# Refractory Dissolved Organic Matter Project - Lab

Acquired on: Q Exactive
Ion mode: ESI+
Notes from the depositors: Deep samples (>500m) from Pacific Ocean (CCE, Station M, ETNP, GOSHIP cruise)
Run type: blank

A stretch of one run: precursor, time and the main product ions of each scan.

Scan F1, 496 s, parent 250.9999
98.9836,100
116.9942,10
140.0100,3
174.9915,7
179.0869,3
191.0887,4
200.1550,4
205.1030,7
219.1482,11

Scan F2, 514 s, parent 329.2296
54.9438,1
55.0334,1
56.0861,2
59.9357,1
62.8850,1
95.8865,1
98.9837,28
116.9940,4
143.0680,2
150.9511,2
174.9910,6
176.2195,2
213.0953,2
258.0852,2
268.2629,39
308.1226,2
329.2297,100

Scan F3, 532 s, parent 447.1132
432.0876,1
447.1129,100

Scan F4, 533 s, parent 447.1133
432.0887,1
447.1131,100

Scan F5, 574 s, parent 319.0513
54.9131,1
70.0796,1
77.9978,1
133.8375,2
168.9634,3
208.9582,3
219.2627,2
220.1234,2
235.9058,2
238.0956,2
263.0053,3
272.8520,2
273.2203,2
279.1688,2
301.2143,4
302.2170,1
319.0508,100

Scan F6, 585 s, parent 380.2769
54.8965,2
69.9127,3
84.0164,3
93.9228,3
102.8665,3
115.1536,3
136.1456,3
200.8437,3
218.2796,3
271.6995,3
321.8924,3
349.2632,3
380.2804,100

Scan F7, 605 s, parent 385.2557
368.3880,2
385.2586,100

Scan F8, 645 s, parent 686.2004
91.0569,46
114.0729,12
149.0444,10
167.0549,38
168.0555,6
169.0510,6
221.0835,7
223.0637,6
225.0422,29
226.0426,8
227.0218,7
227.0408,10
239.0943,51
240.0950,17
241.0914,16
285.0089,10
287.0111,5
299.0607,23
300.0612,8
301.0579,12
303.0187,6
305.0180,5
341.0151,5
355.0688,25
356.0700,17
357.0672,28
359.0273,93
360.0278,55
361.0252,100
373.0804,6
375.0797,6
418.9958,5
420.9929,9
429.0870,8
430.0886,5
431.0853,11

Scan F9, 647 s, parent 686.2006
91.0570,42
114.0730,10
149.0444,10
167.0551,35
168.0556,6
169.0514,7
221.0835,9
223.0642,7
225.0425,29
226.0427,7
227.0212,6
227.0399,9
239.0944,48
240.0954,16
241.0910,17
285.0088,9
287.0113,4
299.0610,21
300.0619,9
301.0587,15
303.0203,5
341.0166,4
343.0196,4
355.0692,25
356.0701,15
357.0672,29
359.0276,86
360.0284,51
361.0256,100
373.0811,4
375.0791,5
418.9942,5
420.9925,8
429.0884,6
430.0878,6
431.0866,13

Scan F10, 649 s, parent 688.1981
91.0570,39
93.0538,9
114.0730,11
149.0445,8
167.0550,27
168.0553,7
169.0515,11
225.0426,16
226.0432,8
227.0411,16
239.0945,31
240.0950,14
241.0910,26
242.0920,6
285.0092,5
287.0091,7
299.0611,10
300.0614,8
301.0580,18
302.0591,6
303.0585,6
305.0191,5
355.0703,7
356.0698,9
357.0672,27
358.0663,11
359.0307,29
359.0697,13
360.0276,32
361.0254,100
362.0257,40
363.0234,38
375.0783,7
420.9922,5
431.0864,9
433.0844,8

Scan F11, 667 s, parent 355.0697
73.0464,6
91.0568,100
93.0359,3
109.0675,3
114.0728,29
268.9774,32
285.0088,71
286.9881,30
303.0193,45
304.9991,5
339.0386,3
355.0698,79

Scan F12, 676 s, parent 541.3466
107.0854,2
107.0924,2
160.0854,2
190.2330,2
304.9674,2
333.1519,2
369.8327,2
371.1652,5
376.3172,26
385.1280,2
395.7879,2
402.7407,2
406.8173,2
427.3709,2
437.5161,2
459.3090,5
461.3216,31
482.4759,3
505.3562,4
509.2337,7
532.3955,2
538.8137,2
541.3412,100

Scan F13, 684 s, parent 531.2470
449.3223,100
451.3292,5
531.2529,9

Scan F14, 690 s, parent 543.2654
297.2408,2
323.2554,7
325.2335,10
461.3206,10
463.3382,100
543.2717,8

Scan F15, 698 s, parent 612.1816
91.0569,43
93.0537,4
114.0730,14
149.0445,9
167.0551,31
168.0549,5
169.0516,7
221.0838,9
223.0799,4
239.0945,57
240.0952,20
241.0914,27
268.9769,8
270.9748,8
285.0089,18
286.0095,8
287.0105,14
288.9852,7
299.0610,41
300.0617,19
301.0588,35
303.0198,13
304.0195,7
305.0189,10
344.9755,5
346.9737,8
355.0692,64
356.0697,42
357.0672,100
373.0786,12
374.0805,8
375.0776,23
417.0336,8
418.9941,6
419.9946,6
420.9926,21

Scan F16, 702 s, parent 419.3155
57.0695,13
71.0851,58
85.1007,44
149.0228,100
167.0331,5
419.3110,58

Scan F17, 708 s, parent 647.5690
71.9522,5
72.0637,2
647.5679,100

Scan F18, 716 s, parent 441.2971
55.8944,1
69.9796,1
86.0392,1
116.9338,1
118.0583,1
134.8435,1
142.9370,1
171.0058,3
175.8179,1
185.0258,1
185.1441,1
185.1577,1
189.0150,1
194.9315,1
221.8314,1
268.7805,1
284.3379,1
288.8554,1
315.1556,18
329.1693,1
441.3016,100

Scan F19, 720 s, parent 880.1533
91.0571,26
149.0445,23
167.0550,100
168.0548,13
169.0509,11
190.0702,10
221.0819,16
223.0617,8
225.0431,19
239.0943,73
240.0957,16
241.0911,13
299.0610,50
300.0610,18
301.0573,15
346.9743,6
355.0714,7
357.0669,8
359.0247,15
361.0258,8
415.0370,6
418.9934,15
419.9940,10
420.9937,17
460.9517,9
462.9514,7
478.9653,8
480.9628,7
534.9706,14
535.9736,9
536.9675,24
552.9830,8
553.9805,8
554.9791,12
596.9391,9
670.9490,12

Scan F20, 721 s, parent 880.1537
91.0571,36
149.0444,25
158.8360,5
167.0550,100
168.0557,12
169.0522,9
190.0719,9
221.0854,13
225.0422,25
227.0423,7
239.0946,81
240.0961,22
241.0920,22
294.0863,5
299.0609,54
300.0622,22
301.0587,22
344.9770,9
357.0730,10
359.0295,13
417.0392,5
418.9954,16
420.0000,10
420.9982,15
462.9540,9
478.9696,9
480.9621,11
534.9750,15
535.9741,14
536.9660,32
552.9844,8
554.9837,11
596.9389,8
614.9535,8
669.9570,5
670.9643,11

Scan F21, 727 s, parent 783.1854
62.8863,1
78.9815,1
82.9482,1
86.9081,2
87.0191,3
179.0929,1
181.2309,1
196.0203,1
216.7932,1
351.6536,1
603.6134,1
644.1093,1
783.1838,100

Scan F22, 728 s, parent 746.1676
91.0568,60
114.0730,18
149.0444,23
167.0548,99
168.0541,12
169.0514,16
221.0831,17
223.0630,9
225.0422,21
226.0423,6
227.0382,9
239.0943,99
240.0943,28
241.0913,28
285.0088,6
299.0609,100
300.0619,34
301.0583,50
344.9763,10
345.9771,7
346.9745,11
355.0695,17
356.0707,11
357.0681,17
359.0298,8
402.9854,8
415.0366,6
417.0320,15
418.9943,48
419.9939,37
420.9920,77
462.9490,18
480.9608,14
491.0554,7
536.9664,22
554.9761,14

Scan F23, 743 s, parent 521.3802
57.9311,5
57.9394,3
65.0035,2
67.0253,2
94.9966,2
206.0600,2
207.9319,2
385.1773,21
521.3743,100

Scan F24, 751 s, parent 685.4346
670.4064,1
685.4333,100

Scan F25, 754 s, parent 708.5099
55.0295,5
439.2013,8
495.2641,95
551.3264,100
607.3885,35
663.4497,5

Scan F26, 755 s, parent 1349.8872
69.8778,2
79.0242,3
91.0504,2
94.1326,2
119.0269,3
187.8498,2
226.7472,3
254.9691,2
269.9836,2
271.8986,2
420.4612,3
495.2395,3
638.9650,3
643.4113,3
685.4321,55
686.4359,100
687.4385,53
727.4657,4
860.4373,3
892.7496,4
938.2828,3
977.6827,3
1223.5892,3
1339.7771,4

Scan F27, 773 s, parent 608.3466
65.8967,4
83.1162,4
100.9770,3
102.9616,4
163.0732,4
263.7325,4
282.7990,4
440.2058,4
465.3895,4
496.2736,11
526.4216,100
528.4353,6

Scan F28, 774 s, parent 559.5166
558.5099,1
559.2780,1
559.3109,1
559.3955,27
559.5155,100

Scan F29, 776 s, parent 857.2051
92.8606,1
95.1326,4
130.1653,1
138.9315,1
193.2161,1
241.0984,1
266.0598,1
287.0796,1
293.0291,1
310.9180,1
401.7267,1
430.0695,1
435.3308,1
572.4395,1
843.3566,1
853.0524,1
855.2120,2
857.2032,100

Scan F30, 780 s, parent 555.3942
70.9121,2
71.1017,2
90.0796,2
159.7972,3
263.1988,6
267.9262,2
268.8878,2
296.3053,2
313.1803,37
314.1837,61
315.1766,100
387.9487,2
423.9106,2
481.8896,3
555.3961,9

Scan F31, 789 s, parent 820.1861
73.0467,9
91.0568,60
114.0728,15
149.0446,24
167.0550,100
168.0551,15
169.0514,15
223.0623,7
225.0421,26
226.0442,7
239.0943,80
240.0946,21
241.0918,17
268.9776,8
285.0103,13
299.0607,67
300.0624,25
301.0586,27
303.0185,9
344.9763,10
355.0690,26
356.0717,14
357.0664,22
359.0276,39
360.0290,24
361.0261,24
373.0800,11
418.9946,29
419.9960,13
420.9931,27
475.0060,12
476.0059,7
476.9999,18
493.0196,8
495.0160,13
536.9709,10

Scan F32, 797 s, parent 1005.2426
54.0492,3
106.1430,3
119.0273,3
126.0867,3
182.9950,4
263.8950,3
321.2932,3
322.1733,3
334.0532,5
352.4214,3
361.8968,4
433.7748,3
593.4101,3
633.4590,4
737.7307,3
874.3130,3
1005.2400,100

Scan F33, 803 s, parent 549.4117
133.9205,62
134.0248,100
163.8258,72
180.2337,61
214.1954,59
285.1648,66
430.1789,78
432.4207,68
445.5358,59

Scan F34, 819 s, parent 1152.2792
50.9225,7
94.1058,6
100.8674,6
119.8449,5
136.0090,5
231.9277,7
250.2148,6
368.1006,7
453.1624,6
468.5655,6
551.6524,6
574.9676,6
963.9203,7
1085.5803,7
1152.2758,100

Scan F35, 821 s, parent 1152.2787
61.0150,8
68.0746,10
73.8749,9
161.8537,8
176.9212,10
270.8939,10
338.6648,10
423.1220,10
537.1606,10
557.6158,10
814.6310,11
1152.2795,100

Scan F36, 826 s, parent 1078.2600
89.9120,88
169.8111,100
227.7558,92
238.8323,83
247.1394,84
258.7535,94
348.3819,100
428.9266,92
444.0508,88
465.9196,96
515.6735,84
775.3698,97

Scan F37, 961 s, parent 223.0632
91.0649,7
112.0331,7
127.9233,7
149.9973,7
161.8046,10
177.0896,8
205.1210,14
207.0311,9
223.0623,100
